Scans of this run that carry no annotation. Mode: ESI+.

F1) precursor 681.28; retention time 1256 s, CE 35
strong (>30%): 664.37 646.23
medium (5-30%): 663.61 301.23 319.20 338.13 337.08 632.23 645.58 320.24 650.08 302.25 525.30
weak (<5%): 259.13 631.23 260.31 346.05

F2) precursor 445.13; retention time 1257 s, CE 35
strong (>30%): 353.12 177.08 427.06 269.10
medium (5-30%): 335.20 401.36 426.28 145.03 435.99
weak (<5%): 268.49 413.12 409.26 428.45 400.57 283.12 197.12 359.16 412.04 303.72

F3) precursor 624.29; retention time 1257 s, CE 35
strong (>30%): 209.11 606.37 474.98 457.19 356.25
medium (5-30%): 605.14 592.38 355.28 439.07 227.18 345.15 580.11 327.07 448.10 500.04 588.09 615.07 562.52 456.58 605.76 341.06 401.92

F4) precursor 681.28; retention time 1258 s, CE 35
strong (>30%): 663.27 645.12
medium (5-30%): 337.12 319.23 631.08 301.22 662.66 524.23 664.32 646.18
weak (<5%): 649.26 345.08 259.22

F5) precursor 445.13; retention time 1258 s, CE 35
strong (>30%): 353.13 177.14 427.15 268.92
medium (5-30%): 426.45 335.21 401.26
weak (<5%): 145.02 436.36 409.24 399.04 400.38 355.26

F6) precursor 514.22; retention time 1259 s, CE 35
strong (>30%): 482.16
medium (5-30%): 469.32 496.34
weak (<5%): 353.19 470.31

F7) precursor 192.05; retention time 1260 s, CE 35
strong (>30%): 174.01
medium (5-30%): 146.02 175.07

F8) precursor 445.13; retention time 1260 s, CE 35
strong (>30%): 177.15 353.22 427.07 269.06
medium (5-30%): 401.31 426.39 335.16 409.11 145.06 435.94
weak (<5%): 268.37 399.33 413.04 359.15 400.40 428.92 251.35 283.11 379.06 369.32 282.15

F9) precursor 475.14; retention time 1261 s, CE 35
strong (>30%): 207.05 457.09 383.23
medium (5-30%): 298.92 431.28 175.20 456.15 438.98 191.13 382.60 429.24 458.45 365.25
weak (<5%): 421.14 443.22 442.20 313.42 415.22 207.99 430.16 455.49 317.25

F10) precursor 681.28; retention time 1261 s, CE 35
strong (>30%): 663.16 645.20
medium (5-30%): 319.31 337.17 631.14 301.20 524.26 649.26 644.44
weak (<5%): 259.26 345.08 492.24

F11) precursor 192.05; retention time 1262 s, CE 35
strong (>30%): 174.03
weak (<5%): 146.02 175.06

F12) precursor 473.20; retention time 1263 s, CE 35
strong (>30%): 454.88 207.06
medium (5-30%): 429.31 225.19 249.06 137.11 436.96 427.12 464.15 385.29
weak (<5%): 183.06 428.36 288.29 411.11 311.14 224.57 430.21 431.01 265.13 413.16 360.33 189.20

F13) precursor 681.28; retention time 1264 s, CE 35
strong (>30%): 645.18 663.16 337.12 319.29
medium (5-30%): 631.08 301.17 649.29 524.32 259.24
weak (<5%): 345.16

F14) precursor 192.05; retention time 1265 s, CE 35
strong (>30%): 174.05
weak (<5%): 146.07

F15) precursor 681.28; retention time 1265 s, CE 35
strong (>30%): 645.14 663.15 337.18 319.20
medium (5-30%): 631.11 301.21 649.17 524.21 259.21
weak (<5%): 345.06 313.30 255.15

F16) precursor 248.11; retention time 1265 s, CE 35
strong (>30%): 192.03
medium (5-30%): 230.12 239.22 207.20 202.05 191.32 231.18 227.35 233.19 206.45 226.34 205.27 225.35 137.08
weak (<5%): 228.90 204.13 219.96 218.80 248.38 173.00 217.16 125.16

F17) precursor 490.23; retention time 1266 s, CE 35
strong (>30%): 472.30 473.02 446.28
medium (5-30%): 471.56 458.39 480.81 445.28 454.37 207.17 481.56 457.58 460.18 461.67 414.19 225.09 430.41 443.47 455.19 328.17 351.30 175.11 466.26

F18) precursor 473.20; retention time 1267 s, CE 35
strong (>30%): 207.09 454.69
medium (5-30%): 248.91 137.07 453.88 230.97 189.24 436.43
weak (<5%): 225.28 453.17 429.26 425.23 427.22 400.32 149.04 437.19 224.63

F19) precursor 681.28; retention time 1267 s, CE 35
strong (>30%): 663.13 645.13 337.11 319.15
medium (5-30%): 631.20 301.18 649.20 524.20 259.30
weak (<5%): 344.93 512.14 313.25 637.10

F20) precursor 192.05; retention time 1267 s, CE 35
strong (>30%): 174.06
medium (5-30%): 146.07

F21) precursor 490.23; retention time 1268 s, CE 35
strong (>30%): 472.35 473.33 471.40
medium (5-30%): 458.07 427.32 332.96 445.14 446.30 207.18 404.25 327.28 241.25 315.25 481.85 435.14 480.99 454.11 462.26 225.15 313.94 418.94 426.15

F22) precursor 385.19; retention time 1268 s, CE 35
strong (>30%): 223.12
weak (<5%): 367.15 368.24 205.19

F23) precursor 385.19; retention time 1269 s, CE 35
strong (>30%): 223.22
weak (<5%): 367.18 205.18

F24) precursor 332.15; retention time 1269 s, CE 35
strong (>30%): 315.12 314.36 211.05 193.23
medium (5-30%): 122.11 133.09 297.13 175.13
weak (<5%): 296.19 151.21 286.15 147.10

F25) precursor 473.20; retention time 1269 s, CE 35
strong (>30%): 429.25 455.30 207.20 454.53 225.14 401.39 427.33
medium (5-30%): 428.58 311.18 400.29 464.06 437.37 189.10 288.25 181.28 137.10 411.29 341.26 265.38 431.12 270.28 249.02

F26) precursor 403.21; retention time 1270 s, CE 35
strong (>30%): 385.23 386.15
medium (5-30%): 368.22 367.23 349.18
weak (<5%): 322.26 340.21 133.11 341.21 350.28 359.27 253.26

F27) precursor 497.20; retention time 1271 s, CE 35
strong (>30%): 453.32
medium (5-30%): 411.28 289.10 479.21 435.30
weak (<5%): 271.20 245.22 249.25

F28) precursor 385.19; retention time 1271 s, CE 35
strong (>30%): 223.18
weak (<5%): 205.18 367.27

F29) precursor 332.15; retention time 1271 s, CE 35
strong (>30%): 315.07 314.33 211.08 193.16
medium (5-30%): 133.07 122.07 296.37 175.20 297.21
weak (<5%): 151.19 286.21 147.23

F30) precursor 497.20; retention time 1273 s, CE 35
strong (>30%): 453.29
medium (5-30%): 411.26 289.19 479.27 435.38
weak (<5%): 245.12 271.21 249.28

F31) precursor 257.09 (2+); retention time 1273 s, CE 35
strong (>30%): 244.92 229.16 304.93 209.13 173.10 191.11
medium (5-30%): 248.17 226.98 139.15 214.20 196.20 200.98 222.17 153.11 135.15 133.13 121.21 235.00 287.10 391.01 109.10 231.03

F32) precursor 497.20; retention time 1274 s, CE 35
strong (>30%): 453.27
medium (5-30%): 411.31 289.17 435.28 479.38
weak (<5%): 245.16 271.07 249.29

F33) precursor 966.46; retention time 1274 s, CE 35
strong (>30%): 949.33 764.83 837.12 948.55 921.29 622.78 898.17 492.16 920.62
medium (5-30%): 566.57 516.29

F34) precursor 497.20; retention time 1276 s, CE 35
strong (>30%): 453.30
medium (5-30%): 411.33 289.22 479.27 435.32
weak (<5%): 271.20 245.18 249.19

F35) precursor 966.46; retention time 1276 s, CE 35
strong (>30%): 645.35 647.47 754.69 627.50 811.70 915.89 493.24 846.06 736.15 916.97
medium (5-30%): 391.36 722.21

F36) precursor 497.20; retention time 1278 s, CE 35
strong (>30%): 453.32
medium (5-30%): 411.32 289.22 479.24 435.31
weak (<5%): 249.20 271.09 245.22

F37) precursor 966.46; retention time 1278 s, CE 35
strong (>30%): 949.55 944.15 952.31 637.31 860.69 734.78 677.39 880.63 762.62 557.47 491.33 680.55 820.53 836.31 643.15 934.44 922.21 948.17
medium (5-30%): 712.41 492.36 907.75 634.52

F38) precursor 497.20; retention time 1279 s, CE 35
strong (>30%): 453.34
medium (5-30%): 411.28 289.24 435.31 479.27 393.37
weak (<5%): 245.19 271.11 249.32

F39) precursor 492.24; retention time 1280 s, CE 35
strong (>30%): 474.38 475.16 209.05
medium (5-30%): 457.17 439.11 461.32 294.38 460.28 227.12 456.51 483.83 458.18 312.29 476.15 276.37 210.20 330.20 421.00 151.00 447.11 352.16 448.17

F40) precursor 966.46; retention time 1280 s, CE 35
strong (>30%): 948.42 761.28 899.92 813.48 802.64 934.36 939.63 945.65 855.10 819.23
medium (5-30%): 859.81 885.91 919.67 845.14 714.46 921.02 604.75 768.10 907.24 662.36 688.41 904.47

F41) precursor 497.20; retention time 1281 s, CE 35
strong (>30%): 453.33
medium (5-30%): 393.40 411.30 289.16
weak (<5%): 479.22 435.29 245.18 271.17 249.24

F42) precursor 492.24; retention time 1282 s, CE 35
strong (>30%): 474.29 475.32
medium (5-30%): 209.25 294.33 457.14 484.25 460.22 476.36 483.32 461.34 312.28 447.39 331.28 449.35 440.14 210.24 277.32 477.35 430.15 420.00 438.91 276.51

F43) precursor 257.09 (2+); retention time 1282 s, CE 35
strong (>30%): 248.09 229.12 205.12 220.11 244.92 214.10 226.05 287.02
medium (5-30%): 235.16 305.04 227.08 209.28 239.13 191.13 173.18 139.11 222.11 196.17 198.13 153.09 135.04 265.56

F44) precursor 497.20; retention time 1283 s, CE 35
strong (>30%): 453.33
medium (5-30%): 393.39 411.32 289.14
weak (<5%): 479.12 435.35

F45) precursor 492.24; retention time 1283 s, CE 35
strong (>30%): 475.31 474.34 210.12 483.82 209.14
medium (5-30%): 347.28 476.34 457.62 331.26 294.32 461.34 449.26 330.65 295.35 439.46 433.33 458.26 447.16 448.45 455.44 373.31 440.22

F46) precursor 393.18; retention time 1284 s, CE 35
strong (>30%): 374.91 249.05
medium (5-30%): 319.12 259.23 231.05 149.09 357.25 373.96 384.01 347.19 262.17 287.10 150.09 127.09 339.24 377.17 359.91
weak (<5%): 376.24 356.63 361.18 280.25 261.45

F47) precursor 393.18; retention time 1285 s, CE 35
strong (>30%): 374.90 249.03
medium (5-30%): 356.97 231.08 374.11 259.24 339.18 127.00 262.02
weak (<5%): 319.19 149.06 377.17 150.01 287.06 347.16 383.61 348.32 364.68 361.21

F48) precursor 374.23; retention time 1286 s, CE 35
strong (>30%): 245.24 243.19
medium (5-30%): 356.24

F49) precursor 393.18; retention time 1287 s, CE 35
strong (>30%): 248.98 374.83
medium (5-30%): 230.98 357.16 373.98 339.11 127.00 148.99
weak (<5%): 356.46 266.89

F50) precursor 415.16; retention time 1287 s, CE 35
strong (>30%): 371.25 287.09
medium (5-30%): 243.20 227.16 329.27
weak (<5%): 397.25 271.21 353.37

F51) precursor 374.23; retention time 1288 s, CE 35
strong (>30%): 245.18 243.23
medium (5-30%): 356.20

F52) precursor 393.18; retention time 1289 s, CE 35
strong (>30%): 248.96 374.91
medium (5-30%): 356.97 374.13 231.02 339.06 149.05 127.06
weak (<5%): 278.97 331.24 150.04 266.68 264.97

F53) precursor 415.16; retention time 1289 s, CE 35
strong (>30%): 371.27 287.15
medium (5-30%): 243.15 329.27 227.13
weak (<5%): 353.19 271.18

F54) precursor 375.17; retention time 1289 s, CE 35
strong (>30%): 245.23 357.26 243.22 211.19
medium (5-30%): 339.24 246.18 235.12 356.46 244.27 217.25 321.05 313.18
weak (<5%): 125.16 193.22 253.12 249.11 231.07 311.97 126.96 271.18 365.64 299.22

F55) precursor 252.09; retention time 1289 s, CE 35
strong (>30%): 234.10 104.02
medium (5-30%): 86.03
weak (<5%): 192.16 131.00 149.05 105.04

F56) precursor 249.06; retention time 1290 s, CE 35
strong (>30%): 231.05
medium (5-30%): 127.07 240.11 187.11 189.19 221.15 124.04 203.11 232.23
weak (<5%): 234.27 205.27 193.05 219.13 204.14 159.12 228.20 173.23 213.25 190.19 207.21 191.11 161.05

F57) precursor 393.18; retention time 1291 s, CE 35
strong (>30%): 248.98 374.84
medium (5-30%): 231.07 356.99 149.03 373.94 339.06 167.06 127.10 279.02
weak (<5%): 150.10 261.65 280.11 260.59 266.55 265.05 331.16 347.04 313.23

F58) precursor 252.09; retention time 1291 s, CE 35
strong (>30%): 234.08 104.05
medium (5-30%): 86.04 192.12
weak (<5%): 131.02 149.01

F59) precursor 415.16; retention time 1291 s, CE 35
strong (>30%): 371.25 287.13
medium (5-30%): 243.20 329.22 227.08
weak (<5%): 289.08 397.25 353.20

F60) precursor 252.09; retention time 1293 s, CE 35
strong (>30%): 234.08 103.94
medium (5-30%): 235.03 85.90 192.08
weak (<5%): 134.08 130.95 104.97 148.94

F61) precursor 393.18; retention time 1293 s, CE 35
strong (>30%): 374.93 249.06
medium (5-30%): 149.11 150.07 360.18 374.09 376.17 361.13 383.70 230.93 280.03 357.19 223.26 347.14 313.21 238.10 295.27 348.31 126.85 339.00 278.85 356.33

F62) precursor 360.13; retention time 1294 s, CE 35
strong (>30%): 189.06 231.09 289.03 248.11 306.98 324.99 203.11 126.97 266.12 161.21
medium (5-30%): 248.98 230.27 185.04 105.07 145.05 351.15 212.08
weak (<5%): 133.04 272.20 108.05 171.09 342.28

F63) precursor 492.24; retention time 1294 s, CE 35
strong (>30%): 474.41 209.14
medium (5-30%): 460.20 457.07 473.57 438.62 448.18 226.85 312.40 456.17 294.31 482.67 345.31 476.06 420.82 208.27 447.49 330.38 467.13 276.19 463.83 432.40

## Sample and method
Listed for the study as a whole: Medicago truncatula, blank sample
Mass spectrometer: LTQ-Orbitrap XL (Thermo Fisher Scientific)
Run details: cultivar: Jemalong A17; tissue: shoot; organism: Medicago truncatula; treatment: 34S-labeled
Dataset: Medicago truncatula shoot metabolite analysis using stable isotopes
